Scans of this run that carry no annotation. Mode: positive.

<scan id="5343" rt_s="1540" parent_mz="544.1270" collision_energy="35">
<mz>219.1485 348.0880 422.0757 454.0417 470.0862 526.0889</mz>
<intensity>9 100 13 25 6 8</intensity>
</scan>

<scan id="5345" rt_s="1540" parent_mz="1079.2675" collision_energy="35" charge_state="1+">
<mz>445.1470 454.8959 899.0922 1054.2258</mz>
<intensity>17 50 45 100</intensity>
</scan>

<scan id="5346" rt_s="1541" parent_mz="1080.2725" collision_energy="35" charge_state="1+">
<mz>422.2269 455.4406 463.9865 515.2283 781.3993 860.3496 950.0394 1015.1166 1023.3269 1030.7227 1048.9915 1061.6896 1062.5254</mz>
<intensity>23 29 36 8 19 49 13 62 86 20 100 7 21</intensity>
</scan>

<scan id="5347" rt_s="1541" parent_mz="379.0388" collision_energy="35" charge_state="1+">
<mz>309.9737 310.9726</mz>
<intensity>36 100</intensity>
</scan>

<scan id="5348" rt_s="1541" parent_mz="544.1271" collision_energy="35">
<mz>219.0953 348.1351 421.9515 430.1048 454.0023 470.0619 525.8857</mz>
<intensity>9 100 12 5 33 8 11</intensity>
</scan>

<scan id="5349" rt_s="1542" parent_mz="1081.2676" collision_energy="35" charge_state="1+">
<mz>331.0809 425.1463 707.4750 811.3352 1010.6266 1037.4778 1062.4860</mz>
<intensity>42 49 100 22 96 55 77</intensity>
</scan>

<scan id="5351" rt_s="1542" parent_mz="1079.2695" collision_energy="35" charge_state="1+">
<mz>463.1471 517.9880 542.7767 590.8800 865.3521 917.3867 975.2019 998.2761 1022.8442 1060.7555</mz>
<intensity>54 30 10 14 29 20 100 60 9 66</intensity>
</scan>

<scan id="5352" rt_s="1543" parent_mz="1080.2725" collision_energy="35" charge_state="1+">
<mz>419.0555 458.1774 462.8648 514.9094 625.6761 860.4156 908.8047 918.4893 953.5464 964.4281 1016.6821 1045.4915 1047.5730</mz>
<intensity>11 69 100 9 68 68 23 20 15 85 64 38 54</intensity>
</scan>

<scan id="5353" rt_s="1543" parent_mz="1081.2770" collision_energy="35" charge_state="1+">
<mz>771.8063 811.3712 898.4050 909.0951 915.4688 988.6080 1031.2051 1064.3328</mz>
<intensity>16 12 16 100 65 35 25 38</intensity>
</scan>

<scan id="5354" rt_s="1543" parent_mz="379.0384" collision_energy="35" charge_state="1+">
<mz>309.9790 310.9659</mz>
<intensity>34 100</intensity>
</scan>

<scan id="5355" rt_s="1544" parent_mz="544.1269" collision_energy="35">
<mz>219.1678 348.0794 422.1052 429.9810 454.0496 470.0897 525.9762</mz>
<intensity>8 100 9 4 42 8 20</intensity>
</scan>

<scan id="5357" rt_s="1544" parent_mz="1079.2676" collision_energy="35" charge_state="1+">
<mz>463.1804 478.2338 915.9093 957.3214 1050.3486</mz>
<intensity>100 22 24 24 8</intensity>
</scan>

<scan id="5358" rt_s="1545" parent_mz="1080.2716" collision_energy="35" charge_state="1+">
<mz>329.2596 463.3833 464.2971 624.7667 643.5618 885.1877 897.7212 898.6412 903.2764 918.0398 921.2583 964.1379 995.5591 1029.0391</mz>
<intensity>40 12 48 12 39 100 15 66 24 40 71 22 18 90</intensity>
</scan>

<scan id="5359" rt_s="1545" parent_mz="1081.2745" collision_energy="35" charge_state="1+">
<mz>523.6078 765.4401 789.3857 821.5779 964.8718 997.5139 1006.7283 1010.8032 1062.6036 1063.4985</mz>
<intensity>10 78 46 59 22 31 9 14 100 19</intensity>
</scan>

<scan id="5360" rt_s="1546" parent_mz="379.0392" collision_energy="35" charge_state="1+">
<mz>310.0153 310.9779</mz>
<intensity>32 100</intensity>
</scan>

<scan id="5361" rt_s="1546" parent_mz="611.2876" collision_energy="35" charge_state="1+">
<mz>195.1038 196.2031 366.2704 369.1899 397.2692 398.2716 399.2523 436.2858 437.2040 448.2032 449.2156 450.2697 578.2585 579.2485</mz>
<intensity>14 7 11 11 47 100 17 8 12 40 98 20 34 7</intensity>
</scan>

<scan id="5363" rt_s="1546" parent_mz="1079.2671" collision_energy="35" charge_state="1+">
<mz>463.2113 741.9849 755.2783 917.5769 1034.6163 1047.3746</mz>
<intensity>100 79 14 63 54 45</intensity>
</scan>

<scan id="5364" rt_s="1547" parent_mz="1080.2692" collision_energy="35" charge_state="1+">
<mz>463.1635 464.2427 593.3926 672.1426 789.0047 800.2905 837.3624 862.4711 941.1498 946.3265 964.2678 1005.6902 1020.0231 1071.2526</mz>
<intensity>92 51 71 62 48 100 82 35 62 42 74 77 45 72</intensity>
</scan>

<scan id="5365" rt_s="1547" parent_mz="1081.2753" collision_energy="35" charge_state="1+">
<mz>550.5175 708.7595 718.3342 797.4939 801.6227 882.3762 919.6993 980.6936 991.2341 1003.0715 1065.7794</mz>
<intensity>20 26 84 46 8 30 26 72 54 100 22</intensity>
</scan>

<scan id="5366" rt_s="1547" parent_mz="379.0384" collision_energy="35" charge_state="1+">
<mz>310.0050 310.9905</mz>
<intensity>30 100</intensity>
</scan>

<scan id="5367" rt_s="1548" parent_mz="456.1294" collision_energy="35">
<mz>179.0507 202.0172 219.1195 251.1183 308.1664 327.0767 348.1552 380.0613 381.0910</mz>
<intensity>11 8 100 14 14 37 53 8 8</intensity>
</scan>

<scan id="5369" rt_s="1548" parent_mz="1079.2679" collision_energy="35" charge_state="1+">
<mz>463.1594 588.2544 913.1699 941.8754 976.9717 1016.3132 1034.2994 1051.9006</mz>
<intensity>76 78 43 64 100 56 21 17</intensity>
</scan>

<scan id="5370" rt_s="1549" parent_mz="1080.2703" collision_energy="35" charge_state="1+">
<mz>463.0538 464.2665 485.6864 578.2546 796.2468 985.8066 1060.7822 1061.9578</mz>
<intensity>60 71 53 71 100 61 66 81</intensity>
</scan>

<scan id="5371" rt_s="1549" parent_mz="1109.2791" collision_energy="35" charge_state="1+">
<mz>576.5242 805.2353 867.4506 975.2772 980.2622 999.7188 1008.3513 1023.8262 1050.9650 1051.6750 1064.0408 1076.5309 1081.6676 1091.8057</mz>
<intensity>21 25 17 20 25 68 10 18 23 100 13 47 25 27</intensity>
</scan>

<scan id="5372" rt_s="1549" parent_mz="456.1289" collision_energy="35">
<mz>179.0747 202.1183 219.0743 251.1018 308.0671 326.9872 348.1061 380.0417 381.1465</mz>
<intensity>9 7 100 15 15 39 46 9 8</intensity>
</scan>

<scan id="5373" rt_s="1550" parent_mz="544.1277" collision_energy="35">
<mz>219.1674 348.2069 422.1020 453.9734 525.8792</mz>
<intensity>8 100 12 17 14</intensity>
</scan>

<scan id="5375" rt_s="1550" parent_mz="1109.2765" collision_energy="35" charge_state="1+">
<mz>803.1693 883.4719 936.7217 953.5148 980.6121 1051.6764 1062.3918 1065.8586 1073.5132 1077.0846 1082.4001 1091.7317</mz>
<intensity>25 12 5 9 12 80 14 16 6 17 31 100</intensity>
</scan>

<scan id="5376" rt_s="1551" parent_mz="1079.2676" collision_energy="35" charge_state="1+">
<mz>329.1461 573.4591 745.7838 811.2701 830.9569 943.5505 949.0728 951.5996 963.5448 994.8761</mz>
<intensity>39 31 36 28 38 41 50 100 22 33</intensity>
</scan>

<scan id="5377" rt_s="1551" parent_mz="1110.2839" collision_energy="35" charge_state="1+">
<mz>792.0959 806.3464 849.4574 957.8490 962.6462 980.9617 1007.5332 1051.6633 1052.4169 1065.5490 1066.5398 1088.8411 1091.6855 1092.2930</mz>
<intensity>39 22 38 20 9 54 15 79 100 40 16 54 81 26</intensity>
</scan>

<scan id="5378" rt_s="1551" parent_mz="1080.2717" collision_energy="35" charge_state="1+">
<mz>695.9377 755.5561 819.7531 913.1656 933.2145 1035.9242 1042.9733</mz>
<intensity>40 100 48 14 58 35 53</intensity>
</scan>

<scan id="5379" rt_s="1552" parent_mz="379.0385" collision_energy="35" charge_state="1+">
<mz>310.0043 310.9601</mz>
<intensity>32 100</intensity>
</scan>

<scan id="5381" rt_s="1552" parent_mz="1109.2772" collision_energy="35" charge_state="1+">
<mz>541.3124 767.1168 896.2957 928.3080 947.3719 948.2751 949.7847 980.4680 994.8213 1047.5922 1051.8352 1081.8315 1085.3303 1091.8549</mz>
<intensity>21 40 10 12 25 19 25 45 14 22 100 13 48 85</intensity>
</scan>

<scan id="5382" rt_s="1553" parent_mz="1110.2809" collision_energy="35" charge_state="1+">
<mz>653.3925 740.2543 867.4695 878.1749 956.7004 959.6417 980.4812 1037.6699 1051.6040 1052.7781 1065.9938 1088.8231 1091.9188 1092.6113</mz>
<intensity>7 13 19 24 14 7 48 10 100 44 9 19 11 10</intensity>
</scan>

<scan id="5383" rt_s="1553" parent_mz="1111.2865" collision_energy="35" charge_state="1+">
<mz>751.1010 761.2299 785.5657 878.8871 885.4835 948.1327 1034.8729 1052.5686 1066.7029 1092.5005 1093.9742</mz>
<intensity>31 9 16 13 4 12 6 100 7 14 43</intensity>
</scan>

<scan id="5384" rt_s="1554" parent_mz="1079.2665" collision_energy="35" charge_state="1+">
<mz>483.1859 556.8959 770.3663 825.6537 868.8439 897.5426 918.3678 949.5481 959.3406 1005.1365 1024.5581 1045.2675 1056.7441 1060.8252</mz>
<intensity>74 15 14 22 33 34 100 10 69 13 81 11 72 21</intensity>
</scan>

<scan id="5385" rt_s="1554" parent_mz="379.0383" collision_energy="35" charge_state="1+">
<mz>309.9426 310.9432</mz>
<intensity>33 100</intensity>
</scan>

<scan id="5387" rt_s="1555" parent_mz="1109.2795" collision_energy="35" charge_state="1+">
<mz>546.3761 784.6946 791.4636 841.3199 869.1602 886.0594 981.1415 1046.7665 1051.4980 1052.0991 1065.2607 1067.4465 1081.6379 1091.6384</mz>
<intensity>6 17 10 8 21 15 7 22 100 11 31 12 14 53</intensity>
</scan>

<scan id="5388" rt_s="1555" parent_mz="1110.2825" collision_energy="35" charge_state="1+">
<mz>463.1185 718.6393 759.2006 980.5265 1023.0930 1051.6066 1052.5543 1063.5784 1065.3152 1083.2722 1091.6970 1092.7076</mz>
<intensity>20 5 6 16 17 100 45 9 9 21 18 26</intensity>
</scan>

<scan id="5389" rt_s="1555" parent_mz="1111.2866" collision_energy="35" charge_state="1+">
<mz>377.1097 959.4934 995.6588 1004.5648 1005.8662 1020.6823 1041.7024 1052.6133 1053.5093 1060.3374 1066.8986 1079.3254 1092.8945 1093.7256</mz>
<intensity>12 13 11 26 15 17 17 100 56 5 26 12 29 14</intensity>
</scan>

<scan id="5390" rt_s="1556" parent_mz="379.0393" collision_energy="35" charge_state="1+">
<mz>309.9933 310.9871</mz>
<intensity>32 100</intensity>
</scan>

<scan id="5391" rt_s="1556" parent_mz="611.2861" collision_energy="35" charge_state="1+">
<mz>195.1013 196.2125 236.1329 366.1790 369.2427 397.2221 398.2574 399.2470 437.1498 448.1800 449.1924 450.2089 578.3123 579.2938</mz>
<intensity>11 7 6 11 11 42 100 18 14 44 96 23 28 8</intensity>
</scan>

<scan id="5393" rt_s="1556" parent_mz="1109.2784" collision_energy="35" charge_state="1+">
<mz>463.2374 769.0968 805.5371 822.3762 910.6381 911.7172 928.9232 932.9435 1034.6611 1051.4795 1076.4633 1080.9211 1089.8682 1091.8401</mz>
<intensity>6 9 10 41 15 10 11 13 18 100 14 6 4 45</intensity>
</scan>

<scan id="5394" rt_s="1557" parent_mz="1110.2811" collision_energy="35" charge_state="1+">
<mz>463.2055 753.8300 789.1794 907.4341 930.3818 948.0963 980.7864 1021.0770 1041.6647 1051.7343 1052.6614 1065.7358 1091.7441 1092.6184</mz>
<intensity>16 10 9 19 7 43 20 20 11 100 22 25 42 19</intensity>
</scan>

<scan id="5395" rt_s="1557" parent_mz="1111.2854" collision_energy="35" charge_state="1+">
<mz>560.6761 831.4456 901.3691 904.9763 909.1184 933.0126 948.2417 994.9436 1022.2338 1051.3496 1052.7217 1053.7617 1092.1423 1092.8752</mz>
<intensity>20 34 39 34 13 38 51 7 11 9 100 81 12 54</intensity>
</scan>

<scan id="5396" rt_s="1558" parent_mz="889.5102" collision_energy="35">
<mz>398.9706 454.9451 546.4096 563.6993 591.5425 667.1555 707.1999 749.8004 776.2139 801.3312 824.9085 827.1285 858.4133 871.3246</mz>
<intensity>27 29 23 45 23 24 31 39 26 22 25 19 35 100</intensity>
</scan>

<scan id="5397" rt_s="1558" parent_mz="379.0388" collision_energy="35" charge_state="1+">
<mz>309.9855 310.9559</mz>
<intensity>33 100</intensity>
</scan>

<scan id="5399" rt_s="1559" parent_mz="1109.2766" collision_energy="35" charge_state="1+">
<mz>466.9958 485.0826 800.8418 883.4233 960.6665 975.3022 980.6902 1002.6394 1051.1882 1052.0072 1078.1792 1091.3453</mz>
<intensity>21 9 20 19 32 23 27 12 100 9 14 28</intensity>
</scan>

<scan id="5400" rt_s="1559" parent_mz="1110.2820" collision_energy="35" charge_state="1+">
<mz>576.8223 849.0509 867.7025 933.6301 948.4897 972.2672 1024.0664 1051.6941 1052.9336 1077.4866 1081.8909 1082.6394 1091.6304 1092.4034</mz>
<intensity>20 18 11 24 12 18 20 90 23 11 17 13 100 10</intensity>
</scan>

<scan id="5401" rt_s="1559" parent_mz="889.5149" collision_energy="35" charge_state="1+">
<mz>531.1223 561.1602 633.2433 701.3481 727.7938 766.9827 799.1223 822.8567 844.7805 849.8421 853.5791 864.7444 873.9391 880.6193</mz>
<intensity>55 48 42 100 90 89 35 75 51 58 62 61 40 46</intensity>
</scan>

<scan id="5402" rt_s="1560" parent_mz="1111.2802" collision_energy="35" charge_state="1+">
<mz>532.6174 775.6740 891.1156 927.2053 957.5356 981.8132 1032.4331 1043.5267 1051.3571 1052.6216 1053.4929 1082.8300 1092.4871 1093.8591</mz>
<intensity>10 11 14 8 13 22 35 13 23 100 59 39 72 40</intensity>
</scan>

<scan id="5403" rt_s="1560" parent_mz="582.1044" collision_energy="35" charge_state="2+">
<mz>177.1031 287.1410 370.9747 396.7919 412.0258 463.0209 494.0648 505.9512 700.7770 810.8973 985.0956 986.4149 987.0544 1017.1628</mz>
<intensity>32 6 8 43 4 22 8 6 8 5 8 51 100 5</intensity>
</scan>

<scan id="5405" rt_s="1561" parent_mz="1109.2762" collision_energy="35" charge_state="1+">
<mz>531.3466 866.6537 884.0570 967.8494 979.5918 980.5535 994.2665 1050.5509 1051.6278 1075.2340 1076.6882 1090.7345 1091.6025 1095.0781</mz>
<intensity>29 19 13 19 15 29 18 100 54 54 16 22 30 12</intensity>
</scan>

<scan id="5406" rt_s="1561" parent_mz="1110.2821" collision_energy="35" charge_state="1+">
<mz>339.4113 648.0514 754.3026 877.7383 929.8634 947.2190 953.3156 980.2976 1023.4492 1051.6138 1052.9019 1081.3588 1091.5203 1092.7990</mz>
<intensity>17 12 15 22 11 9 11 17 12 100 51 11 45 17</intensity>
</scan>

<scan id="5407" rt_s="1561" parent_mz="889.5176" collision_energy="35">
<mz>587.1797 634.5801 636.3675 727.3163 781.0004 782.4750 800.8047 803.0468 811.8204 853.5034 859.2540 867.0926 870.4789 871.6008</mz>
<intensity>54 44 43 26 23 54 25 21 78 46 36 88 21 100</intensity>
</scan>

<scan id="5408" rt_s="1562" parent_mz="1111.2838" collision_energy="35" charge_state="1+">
<mz>571.4684 648.1087 672.4916 785.3242 788.1858 890.2397 949.2068 1002.3873 1003.5251 1052.7872 1053.7559 1074.8147 1093.0142 1094.0280</mz>
<intensity>12 14 11 17 16 31 20 18 37 100 14 17 62 46</intensity>
</scan>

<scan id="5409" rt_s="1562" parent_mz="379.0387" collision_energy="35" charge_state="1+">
<mz>309.9805 310.9956</mz>
<intensity>35 100</intensity>
</scan>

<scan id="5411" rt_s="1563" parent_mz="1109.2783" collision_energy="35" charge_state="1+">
<mz>413.1697 734.7163 820.7031 987.6638 997.6185 1023.6063 1051.3464 1052.0439 1055.9358 1057.1272 1065.4207 1073.1233 1082.0273 1091.7227</mz>
<intensity>9 13 7 71 6 12 100 40 7 10 41 16 8 76</intensity>
</scan>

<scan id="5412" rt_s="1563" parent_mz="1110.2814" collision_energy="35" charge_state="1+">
<mz>822.1670 838.5487 881.4780 898.6466 966.5052 1047.5896 1051.5083 1052.6060 1064.5238 1091.4846 1092.5747</mz>
<intensity>15 6 17 15 7 5 100 48 23 18 17</intensity>
</scan>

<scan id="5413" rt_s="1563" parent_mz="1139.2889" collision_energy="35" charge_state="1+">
<mz>1053.7604 1081.6398 1121.5596</mz>
<intensity>5 100 36</intensity>
</scan>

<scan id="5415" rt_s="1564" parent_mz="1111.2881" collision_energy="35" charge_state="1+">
<mz>416.1349 605.2382 709.3011 789.4144 882.8953 931.4778 949.1608 968.6959 1048.4819 1052.6959 1053.7944 1057.7240 1087.8730 1092.3186</mz>
<intensity>12 15 15 24 34 10 23 12 12 100 9 69 83 16</intensity>
</scan>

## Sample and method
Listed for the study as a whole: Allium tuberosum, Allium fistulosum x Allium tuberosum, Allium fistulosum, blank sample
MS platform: LTQ-FT (Thermo Fisher Scientific)
This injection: tissue: leaf; organism: Allium fistulosum; cultivar: Nissatonegi
Data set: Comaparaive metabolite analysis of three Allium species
